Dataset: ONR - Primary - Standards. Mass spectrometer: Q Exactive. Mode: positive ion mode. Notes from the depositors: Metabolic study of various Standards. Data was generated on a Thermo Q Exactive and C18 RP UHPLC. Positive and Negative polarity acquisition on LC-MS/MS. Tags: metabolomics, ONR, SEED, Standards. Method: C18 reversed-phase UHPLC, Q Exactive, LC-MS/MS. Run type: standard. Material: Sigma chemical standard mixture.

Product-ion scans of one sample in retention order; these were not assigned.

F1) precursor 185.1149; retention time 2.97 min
{84.9599, 100}; {102.9704, 17}; {120.9810, 4};
{125.9869, 3}; {143.9969, 16}; {162.0080, 15};
{185.1150, 49}

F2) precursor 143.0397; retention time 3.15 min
{60.9581, 5}; {78.9973, 6}; {79.0181, 22};
{84.9598, 17}; {88.0233, 9}; {97.0077, 25};
{102.0130, 7}; {120.0237, 100}

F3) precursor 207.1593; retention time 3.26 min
{84.9598, 100}; {102.9703, 16}; {120.9809, 5};
{125.9864, 16}; {143.9968, 31}; {162.0077, 3}

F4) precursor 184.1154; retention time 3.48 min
{60.9582, 44}; {61.0108, 17}; {77.0056, 19};
{79.0212, 21}; {81.0702, 35}; {84.9598, 100};
{93.0367, 24}; {95.0160, 56}; {101.9844, 17};
{161.0995, 66}

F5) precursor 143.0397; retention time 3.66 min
{60.9582, 7}; {78.9972, 5}; {79.0181, 13};
{84.9599, 13}; {88.0232, 6}; {97.0077, 25};
{102.0130, 8}; {102.9703, 3}; {120.0237, 100}

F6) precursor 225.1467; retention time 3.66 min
{84.9599, 21}; {92.0394, 5}; {101.9500, 19};
{143.9968, 9}; {160.9871, 7}; {162.0069, 32};
{173.8848, 5}; {178.9975, 6}; {225.1468, 100}

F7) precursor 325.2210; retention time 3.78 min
{161.9133, 6}; {223.9491, 7}; {262.8710, 7};
{265.1888, 39}; {268.9793, 31}; {285.0106, 14};
{286.0112, 26}; {287.0069, 11}; {325.2223, 100}

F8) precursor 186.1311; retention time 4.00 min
{61.0109, 61}; {79.0212, 64}; {84.9598, 100};
{88.0217, 58}; {93.0367, 87}; {95.0158, 20};
{145.1045, 25}; {163.0035, 15}; {163.1146, 60}

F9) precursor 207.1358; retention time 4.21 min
{84.9599, 100}; {102.9703, 15}; {120.9809, 4};
{125.9864, 15}; {143.9969, 23}

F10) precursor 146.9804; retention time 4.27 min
{64.9277, 17}; {97.0075, 6}; {102.9899, 4};
{105.9539, 12}; {122.0192, 28}; {123.0226, 18};
{123.9644, 100}; {124.0151, 79}; {130.0287, 12};
{142.0253, 5}

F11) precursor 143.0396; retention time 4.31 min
{56.9653, 3}; {60.9581, 10}; {70.0129, 6};
{78.9972, 5}; {79.0180, 32}; {84.9598, 16};
{88.0232, 17}; {97.0076, 24}; {102.0129, 8};
{120.0236, 100}

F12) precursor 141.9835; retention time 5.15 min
{56.9652, 10}; {59.9307, 9}; {60.9582, 13};
{70.0129, 20}; {79.0182, 100}; {88.0233, 50};
{97.0077, 15}; {102.0129, 5}; {118.9675, 44};
{120.0237, 67}

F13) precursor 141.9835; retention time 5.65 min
{56.9653, 8}; {59.9306, 12}; {60.9582, 16};
{70.0129, 25}; {72.9374, 11}; {79.0181, 100};
{88.0233, 50}; {97.0076, 14}; {118.9674, 60};
{120.0237, 56}

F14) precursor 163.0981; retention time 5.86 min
{82.0141, 17}; {100.0245, 100}; {113.9637, 40};
{118.0347, 32}; {121.9576, 8}; {131.9744, 13};
{139.9825, 13}; {140.0300, 35}; {140.9729, 13};
{163.0981, 73}

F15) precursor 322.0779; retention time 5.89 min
{266.9982, 4}; {281.0504, 10}; {283.0297, 15};
{299.0614, 100}; {300.0622, 14}

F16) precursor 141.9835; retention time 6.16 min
{56.9653, 11}; {59.9307, 6}; {60.0449, 5};
{60.9582, 12}; {70.0130, 21}; {79.0181, 100};
{88.0233, 50}; {97.0076, 6}; {118.9675, 39};
{120.0237, 25}

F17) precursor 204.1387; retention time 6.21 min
{72.9374, 6}; {113.9638, 100}; {131.9744, 40};
{154.9902, 8}; {204.1385, 64}

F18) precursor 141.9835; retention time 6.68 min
{56.9654, 9}; {59.9307, 4}; {60.9581, 10};
{70.0129, 18}; {79.0181, 100}; {88.0232, 39};
{118.9675, 36}; {120.0237, 13}

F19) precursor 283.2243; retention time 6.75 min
{73.0802, 6}; {74.9911, 6}; {81.0698, 7};
{96.0998, 6}; {283.2244, 100}

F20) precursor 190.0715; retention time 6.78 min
{121.0285, 6}; {149.0234, 100}; {149.0453, 13};
{150.0266, 5}; {151.0243, 5}; {167.0555, 40};
{169.0347, 19}

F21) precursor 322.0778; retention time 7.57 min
{281.0507, 13}; {283.0313, 16}; {299.0613, 100};
{300.0614, 13}

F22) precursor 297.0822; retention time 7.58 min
{73.9215, 21}; {87.9591, 22}; {148.9094, 22};
{232.9289, 100}; {250.9378, 39}; {256.2657, 25};
{266.9998, 24}; {281.0520, 25}; {283.0306, 37};
{284.0334, 29}

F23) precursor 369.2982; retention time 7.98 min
{54.9765, 5}; {79.9400, 6}; {171.9832, 6};
{369.2973, 100}

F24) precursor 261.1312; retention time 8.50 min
{53.0044, 5}; {58.0653, 6}; {73.0716, 4};
{261.1312, 100}

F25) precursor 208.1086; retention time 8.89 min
{88.9685, 5}; {109.0761, 4}; {117.9596, 21};
{119.9572, 7}; {128.9508, 100}; {146.9613, 59};
{150.0666, 5}; {151.0482, 16}; {152.0064, 13};
{168.0771, 5}

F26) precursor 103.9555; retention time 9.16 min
{58.0657, 31}; {60.0447, 5}; {61.0401, 13};
{62.9295, 100}

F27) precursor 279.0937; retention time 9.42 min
{67.9638, 5}; {130.8609, 6}; {215.0905, 7};
{219.0573, 11}; {279.0936, 100}

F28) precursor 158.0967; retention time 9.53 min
{57.0703, 1}; {102.0913, 12}; {117.9597, 2};
{158.0967, 100}
